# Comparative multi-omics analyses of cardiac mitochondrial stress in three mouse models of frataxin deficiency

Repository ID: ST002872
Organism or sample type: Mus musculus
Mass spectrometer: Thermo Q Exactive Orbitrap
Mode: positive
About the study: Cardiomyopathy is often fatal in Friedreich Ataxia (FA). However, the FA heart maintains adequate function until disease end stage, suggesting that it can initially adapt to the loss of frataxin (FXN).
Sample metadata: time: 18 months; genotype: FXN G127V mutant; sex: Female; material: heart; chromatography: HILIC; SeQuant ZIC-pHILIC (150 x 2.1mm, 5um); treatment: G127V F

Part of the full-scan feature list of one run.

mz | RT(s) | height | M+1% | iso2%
187.108 | 302 | 7.5e4 | - | -
315.060 | 302 | 5.2e4 | - | -
83.085 | 302 | 4.0e4 | - | -
644.268 | 302 | 3.7e4 | - | -
151.062 | 302 | 3.2e4 | - | -
217.986 | 302 | 2.9e4 | - | -
128.018 | 304 | 3.3e4 | - | -
268.038 | 306 | 4.7e4 | - | -
166.108 | 306 | 4.1e4 | - | -
172.094 | 308 | 2.5e5 | - | -
269.080 | 308 | 7.2e4 | - | -
123.092 | 308 | 5.2e4 | - | -
216.138 | 308 | 3.6e4 | - | -
170.081 | 309 | 3.1e4 | - | -
206.140 | 309 | 2.8e4 | - | -
475.197 | 310 | 1.8e5 | 25 | -
206.028 | 310 | 5.7e4 | - | -
98.975 | 310 | 2.8e4 | - | -
208.118 | 311 | 8.5e4 | - | -
147.113 | 311 | 3.3e4 | - | -
152.057 | 311 | 3.0e4 | - | -
833.241 | 311 | 3.0e4 | - | -
254.136 | 313 | 2.1e5 | 19 | -
122.547 | 313 | 7.4e4 | - | -
312.111 | 313 | 3.2e4 | - | -
233.152 | 314 | 1.1e5 | - | -
85.028 | 314 | 5.8e4 | - | -
175.119 | 314 | 3.1e4 | - | -
148.061 | 314 | 2.8e4 | - | -
405.036 | 315 | 4.0e4 | - | -
74.071 | 315 | 3.8e4 | - | -
268.140 | 315 | 3.4e4 | - | -
136.056 | 316 | 4.7e4 | - | -
309.131 | 316 | 3.7e4 | - | -
394.095 | 316 | 3.3e4 | - | -
218.186 | 318 | 1.4e5 | - | -
114.128 | 318 | 3.3e4 | - | -
148.994 | 319 | 9.5e4 | - | -
427.005 | 319 | 8.5e4 | - | -
172.112 | 319 | 5.6e4 | - | -
399.986 | 319 | 5.4e4 | - | -
429.080 | 319 | 4.2e4 | - | -
196.994 | 319 | 3.7e4 | - | -
165.926 | 319 | 3.4e4 | - | -
366.072 | 320 | 1.9e5 | 20 | -
448.075 | 320 | 1.0e5 | - | -
207.081 | 320 | 5.8e4 | - | -
348.071 | 320 | 5.7e4 | - | -
454.024 | 320 | 5.6e4 | - | -
401.983 | 320 | 4.4e4 | - | -
132.077 | 320 | 4.2e4 | - | -
353.069 | 320 | 4.2e4 | - | -
140.071 | 320 | 4.2e4 | - | -
178.036 | 320 | 3.9e4 | - | -
294.101 | 320 | 3.8e4 | - | -
408.053 | 320 | 3.4e4 | - | -
120.081 | 320 | 3.2e4 | - | -
164.092 | 321 | 3.6e5 | - | -
479.192 | 321 | 1.7e5 | 26 | -
609.125 | 321 | 1.4e5 | 29 | 43
107.967 | 321 | 1.3e5 | - | -
224.029 | 321 | 6.6e4 | - | -
451.049 | 321 | 6.5e4 | - | -
536.166 | 321 | 6.5e4 | - | -
617.191 | 321 | 5.6e4 | - | -
153.077 | 321 | 4.8e4 | - | -
164.107 | 321 | 4.8e4 | - | -
413.103 | 321 | 4.7e4 | - | -
426.027 | 321 | 3.5e4 | - | -
331.112 | 321 | 3.4e4 | - | -
391.121 | 321 | 3.1e4 | - | -
407.099 | 323 | 3.3e5 | 15 | -
410.073 | 323 | 1.7e5 | - | -
372.076 | 323 | 1.6e5 | - | -
633.169 | 323 | 1.4e5 | 35 | -
160.062 | 323 | 1.2e5 | - | -
636.143 | 323 | 8.4e4 | - | -
227.223 | 323 | 7.4e4 | - | -
388.054 | 323 | 6.4e4 | - | -
80.948 | 323 | 6.0e4 | - | -
73.028 | 323 | 4.2e4 | - | -
389.058 | 323 | 3.3e4 | - | -
211.996 | 323 | 2.9e4 | - | -
203.126 | 323 | 2.9e4 | - | -
234.077 | 324 | 3.5e5 | 10 | -
268.132 | 324 | 1.1e5 | - | -
119.035 | 324 | 9.1e4 | - | -
424.031 | 324 | 8.7e4 | - | -
137.071 | 324 | 7.4e4 | - | -
429.002 | 324 | 3.2e4 | - | -
250.051 | 324 | 3.1e4 | - | -
348.032 | 324 | 2.9e4 | - | -
268.123 | 325 | 3.2e5 | - | -
146.165 | 325 | 2.2e5 | - | -
136.056 | 325 | 8.2e4 | - | -
573.148 | 325 | 7.4e4 | - | -
323.121 | 325 | 7.2e4 | - | -
178.072 | 325 | 3.9e4 | - | -
200.144 | 325 | 3.4e4 | - | -
432.055 | 325 | 3.0e4 | - | -
224.073 | 325 | 2.8e4 | - | -
177.088 | 326 | 1.3e5 | - | -
209.150 | 326 | 5.4e4 | - | -
160.097 | 326 | 5.1e4 | - | -
182.191 | 326 | 4.8e4 | - | -
294.228 | 326 | 4.7e4 | - | -
114.062 | 326 | 3.7e4 | - | -
214.144 | 326 | 3.5e4 | - | -
180.102 | 328 | 1.3e5 | - | -
136.068 | 328 | 7.7e4 | - | -
557.168 | 328 | 6.7e4 | - | -
180.066 | 328 | 4.1e4 | - | -
258.109 | 328 | 2.9e4 | - | -
246.170 | 329 | 4.0e5 | 13 | -
158.165 | 329 | 1.3e5 | - | -
301.138 | 329 | 1.3e5 | - | -
186.995 | 329 | 9.5e4 | - | -
215.223 | 329 | 9.1e4 | - | -
134.118 | 329 | 6.9e4 | - | -
141.114 | 329 | 6.0e4 | - | -
140.143 | 329 | 5.3e4 | - | -
178.108 | 329 | 5.2e4 | - | -
280.090 | 329 | 4.8e4 | - | -
373.078 | 329 | 4.3e4 | - | -
157.109 | 329 | 3.5e4 | - | -
145.134 | 329 | 3.5e4 | - | -
87.092 | 329 | 3.4e4 | - | -
192.138 | 329 | 3.1e4 | - | -
139.050 | 330 | 2.6e5 | - | -
188.092 | 330 | 1.2e5 | - | -
136.067 | 330 | 8.3e4 | - | -
180.077 | 330 | 3.6e4 | - | -
112.087 | 330 | 3.6e4 | - | -
117.114 | 330 | 3.3e4 | - | -
117.139 | 331 | 1.7e5 | - | -
317.131 | 331 | 4.2e4 | - | -
274.090 | 333 | 3.5e5 | 13 | -
137.059 | 333 | 2.5e5 | - | -
290.196 | 333 | 4.0e4 | - | -
206.102 | 334 | 1.8e5 | - | -
256.119 | 334 | 7.2e4 | - | -
212.059 | 335 | 1.9e5 | - | -
176.140 | 335 | 1.7e5 | - | -
275.110 | 335 | 1.4e5 | 13 | -
302.160 | 335 | 4.3e4 | - | -
234.041 | 335 | 4.1e4 | - | -
153.090 | 335 | 3.6e4 | - | -
183.025 | 335 | 3.4e4 | - | -
201.124 | 335 | 3.0e4 | - | -
252.108 | 336 | 1.5e5 | - | -
270.155 | 336 | 1.3e5 | - | -
253.128 | 336 | 8.2e4 | - | -
190.107 | 336 | 7.4e4 | - | -
162.076 | 336 | 4.4e4 | - | -
220.064 | 336 | 3.5e4 | - | -
200.165 | 336 | 3.0e4 | - | -
298.186 | 338 | 1.6e5 | 14 | -
196.097 | 338 | 1.0e5 | - | -
114.061 | 339 | 6.8e4 | - | -
83.063 | 339 | 3.0e4 | - | -
224.165 | 342 | 8.4e4 | - | -
181.142 | 342 | 8.1e4 | - | -
209.052 | 342 | 4.6e4 | - | -
126.022 | 343 | 9.2e4 | - | -
195.113 | 343 | 4.0e4 | - | -
173.092 | 343 | 3.1e4 | - | -
214.119 | 343 | 3.1e4 | - | -
196.064 | 344 | 1.1e5 | - | -
274.165 | 344 | 7.7e4 | - | -
170.118 | 344 | 4.3e4 | - | -
188.128 | 344 | 3.8e4 | - | -
115.063 | 346 | 3.3e5 | - | -
152.022 | 346 | 1.5e5 | - | -
271.093 | 346 | 8.4e4 | - | -
147.077 | 346 | 6.7e4 | - | -
163.087 | 346 | 3.9e4 | - | -
191.082 | 346 | 3.3e4 | - | -
177.075 | 347 | 1.6e5 | - | -
228.123 | 347 | 7.2e4 | - | -
86.071 | 347 | 5.1e4 | - | -
132.077 | 347 | 4.7e4 | - | -
155.093 | 347 | 3.1e4 | - | -
196.004 | 347 | 3.0e4 | - | -
249.107 | 348 | 1.5e5 | - | -
253.061 | 348 | 8.7e4 | - | -
293.074 | 348 | 3.7e4 | - | -
102.034 | 349 | 3.1e4 | - | -
114.075 | 349 | 3.0e4 | - | -
114.063 | 351 | 2.0e5 | - | -
114.071 | 351 | 1.7e5 | 13 | 16
114.072 | 351 | 9.4e4 | - | -
101.107 | 351 | 4.1e4 | - | -
238.987 | 351 | 4.1e4 | - | -
148.043 | 351 | 3.5e4 | - | -
166.073 | 352 | 1.5e5 | - | -
128.954 | 352 | 1.5e5 | - | -
192.102 | 352 | 1.3e5 | 16 | -
247.004 | 352 | 8.5e4 | - | -
204.123 | 352 | 6.9e4 | - | -
162.113 | 352 | 6.5e4 | - | -
220.971 | 352 | 3.0e4 | - | -
179.054 | 352 | 2.9e4 | - | -
175.144 | 353 | 3.8e5 | 8 | -
130.123 | 353 | 5.2e4 | - | -
174.076 | 353 | 4.9e4 | - | -
197.009 | 353 | 3.5e4 | - | -
223.009 | 353 | 2.9e4 | - | -
206.028 | 355 | 1.2e5 | - | -
198.011 | 355 | 5.9e4 | - | -
182.081 | 355 | 5.2e4 | - | -
260.149 | 355 | 3.2e4 | - | -
262.982 | 356 | 1.2e5 | - | -
235.129 | 356 | 6.3e4 | - | -
233.197 | 356 | 5.5e4 | - | -
304.008 | 356 | 3.7e4 | - | -
211.097 | 356 | 3.0e4 | - | -
254.996 | 356 | 2.9e4 | - | -
270.170 | 359 | 1.5e5 | 11 | -
146.111 | 359 | 8.1e4 | - | -
83.063 | 359 | 3.8e4 | - | -
254.175 | 359 | 3.2e4 | - | -
207.018 | 359 | 3.2e4 | - | -
208.097 | 360 | 1.0e5 | - | -
181.047 | 360 | 2.9e4 | - | -
240.121 | 361 | 2.8e5 | 12 | -
219.137 | 361 | 1.2e5 | - | -
159.065 | 361 | 8.3e4 | - | -
85.028 | 361 | 6.5e4 | - | -
212.075 | 361 | 5.3e4 | - | -
87.044 | 362 | 1.0e5 | - | -
170.097 | 362 | 8.6e4 | - | -
83.063 | 362 | 4.1e4 | - | -
180.978 | 362 | 4.0e4 | - | -
349.049 | 362 | 2.9e4 | - | -
156.113 | 362 | 2.8e4 | - | -
196.108 | 364 | 1.6e5 | 15 | -
289.041 | 364 | 1.5e5 | - | -
188.035 | 364 | 5.7e4 | - | -
390.076 | 364 | 3.6e4 | - | -
447.030 | 364 | 3.5e4 | - | -
140.070 | 364 | 3.1e4 | - | -
379.994 | 364 | 2.8e4 | - | -
218.130 | 365 | 1.5e5 | - | -
327.067 | 365 | 1.2e5 | 18 | -
368.094 | 365 | 1.0e5 | 25 | -
146.112 | 365 | 9.5e4 | - | -
325.017 | 365 | 8.8e4 | - | -
343.045 | 365 | 6.7e4 | - | -
387.046 | 365 | 5.1e4 | - | -
241.142 | 365 | 5.1e4 | - | -
112.076 | 365 | 4.6e4 | - | -
146.126 | 365 | 4.5e4 | - | -
587.114 | 365 | 4.2e4 | - | -
342.238 | 365 | 3.7e4 | - | -
568.120 | 365 | 3.6e4 | - | -
148.124 | 365 | 3.5e4 | - | -
344.049 | 365 | 2.9e4 | - | -
384.071 | 366 | 2.3e5 | 14 | -
180.099 | 366 | 8.8e4 | - | -
242.152 | 366 | 6.4e4 | - | -
147.114 | 366 | 4.6e4 | - | -
83.058 | 366 | 4.3e4 | - | -
211.097 | 366 | 3.1e4 | - | -
174.113 | 366 | 2.9e4 | - | -
107.070 | 366 | 2.9e4 | - | -
386.265 | 367 | 6.8e4 | - | -
446.286 | 367 | 4.7e4 | - | -
425.048 | 367 | 4.5e4 | - | -
113.035 | 367 | 4.4e4 | - | -
832.240 | 367 | 4.1e4 | - | -
771.162 | 367 | 3.1e4 | - | -
327.015 | 367 | 3.0e4 | - | -
117.102 | 369 | 9.5e4 | - | -
406.054 | 369 | 5.4e4 | - | -
198.168 | 369 | 4.0e4 | - | -
138.091 | 369 | 3.8e4 | - | -
360.027 | 369 | 3.4e4 | - | -
170.081 | 369 | 2.9e4 | - | -
126.091 | 369 | 2.8e4 | - | -
216.072 | 370 | 2.0e5 | - | -
199.001 | 370 | 8.4e4 | - | -
199.108 | 370 | 6.3e4 | - | -
220.133 | 370 | 4.7e4 | - | -
416.097 | 370 | 3.5e4 | - | -
202.107 | 370 | 2.8e4 | - | -
191.023 | 371 | 1.5e5 | - | -
263.136 | 371 | 1.2e5 | - | -
243.160 | 371 | 5.5e4 | - | -
213.004 | 371 | 3.6e4 | - | -
267.111 | 372 | 1.9e5 | - | -
469.302 | 372 | 1.5e5 | - | -
70.065 | 372 | 1.3e5 | - | -
368.149 | 372 | 9.5e4 | - | -
122.547 | 372 | 8.3e4 | - | -
374.265 | 372 | 7.4e4 | - | -
207.081 | 372 | 6.5e4 | - | -
150.091 | 372 | 6.2e4 | - | -
179.995 | 372 | 5.4e4 | - | -
197.027 | 372 | 5.3e4 | - | -
192.087 | 372 | 4.8e4 | - | -
138.103 | 372 | 4.7e4 | - | -
434.195 | 372 | 4.4e4 | - | -
154.086 | 372 | 3.7e4 | - | -
156.066 | 372 | 3.4e4 | - | -
232.049 | 374 | 3.1e5 | 12 | -
175.045 | 374 | 2.3e5 | 15 | 17
142.086 | 374 | 1.8e5 | - | -
134.060 | 374 | 1.7e5 | - | -
72.080 | 374 | 1.4e5 | - | -
213.099 | 374 | 7.4e4 | - | -
102.034 | 374 | 6.1e4 | - | -
125.083 | 374 | 5.0e4 | - | -
234.133 | 374 | 4.9e4 | - | -
248.164 | 374 | 4.8e4 | - | -
292.163 | 374 | 3.7e4 | - | -
140.002 | 375 | 3.8e5 | - | -
352.171 | 375 | 4.5e4 | - | -
259.190 | 375 | 3.8e4 | - | -
239.128 | 375 | 3.6e4 | - | -
224.051 | 375 | 3.1e4 | - | -
229.170 | 376 | 3.5e5 | - | -
137.040 | 376 | 7.2e4 | - | -
229.247 | 376 | 6.1e4 | - | -
229.079 | 376 | 5.9e4 | - | -
229.114 | 376 | 4.8e4 | - | -
263.031 | 376 | 4.1e4 | - | -
232.162 | 378 | 7.8e4 | - | -
229.126 | 378 | 5.9e4 | - | -
760.220 | 378 | 4.4e4 | - | -
373.322 | 378 | 3.8e4 | - | -
181.038 | 379 | 7.2e4 | - | -
479.284 | 379 | 4.6e4 | - | -
327.008 | 379 | 4.1e4 | - | -
833.241 | 379 | 3.4e4 | - | -
206.118 | 379 | 3.1e4 | - | -
200.128 | 380 | 2.1e5 | - | -
181.010 | 380 | 1.9e5 | - | -
122.547 | 380 | 1.3e5 | - | -
102.034 | 380 | 9.8e4 | - | -
182.104 | 380 | 7.9e4 | - | -
186.995 | 380 | 5.7e4 | - | -
317.017 | 380 | 5.1e4 | - | -
190.050 | 380 | 5.0e4 | - | -
162.128 | 380 | 4.5e4 | - | -
289.176 | 380 | 4.2e4 | - | -
177.066 | 380 | 4.2e4 | - | -
257.981 | 380 | 3.9e4 | - | -
209.102 | 380 | 3.8e4 | - | -
147.113 | 380 | 3.8e4 | - | -
178.050 | 380 | 3.6e4 | - | -
153.139 | 380 | 3.5e4 | - | -
175.002 | 381 | 3.2e5 | 6 | -
138.043 | 381 | 1.9e5 | - | -
204.123 | 381 | 9.2e4 | - | -
161.071 | 381 | 5.4e4 | - | -
140.071 | 381 | 3.2e4 | - | -
277.044 | 381 | 3.1e4 | - | -
295.066 | 383 | 3.3e5 | 13 | -
178.073 | 383 | 1.8e5 | - | -
137.041 | 383 | 1.0e5 | - | -
137.059 | 383 | 5.0e4 | - | -
218.045 | 383 | 4.7e4 | - | -
153.102 | 383 | 3.6e4 | - | -
202.992 | 383 | 3.5e4 | - | -
114.062 | 383 | 3.1e4 | - | -
210.149 | 384 | 1.3e5 | - | -
166.123 | 384 | 1.3e5 | - | -
196.064 | 384 | 1.2e5 | - | -
231.084 | 384 | 8.1e4 | - | -
273.084 | 384 | 6.9e4 | - | -
154.072 | 384 | 5.5e4 | - | -
298.022 | 384 | 5.4e4 | - | -
160.025 | 384 | 4.4e4 | - | -
137.053 | 384 | 4.3e4 | - | -
112.087 | 384 | 3.3e4 | - | -
215.103 | 384 | 3.0e4 | - | -
217.105 | 384 | 2.9e4 | - | -
276.040 | 385 | 2.6e5 | - | -
295.046 | 385 | 1.5e5 | - | -
279.069 | 385 | 1.3e5 | - | -
204.063 | 385 | 7.2e4 | - | -
127.123 | 385 | 6.8e4 | - | -
235.014 | 385 | 6.2e4 | - | -
137.051 | 385 | 6.1e4 | - | -
371.053 | 385 | 5.4e4 | - | -
279.015 | 385 | 5.4e4 | - | -
226.084 | 385 | 5.0e4 | - | -
114.128 | 385 | 3.5e4 | - | -
177.000 | 385 | 3.3e4 | - | -
182.191 | 385 | 3.2e4 | - | -
160.062 | 385 | 2.8e4 | - | -
119.035 | 385 | 2.8e4 | - | -
195.099 | 387 | 1.9e5 | - | -
121.072 | 387 | 5.5e4 | - | -
74.071 | 387 | 4.1e4 | - | -
83.063 | 387 | 3.6e4 | - | -
141.553 | 387 | 3.3e4 | - | -
102.066 | 388 | 4.1e5 | - | -
271.002 | 388 | 4.6e4 | - | -
263.095 | 388 | 3.4e4 | - | -
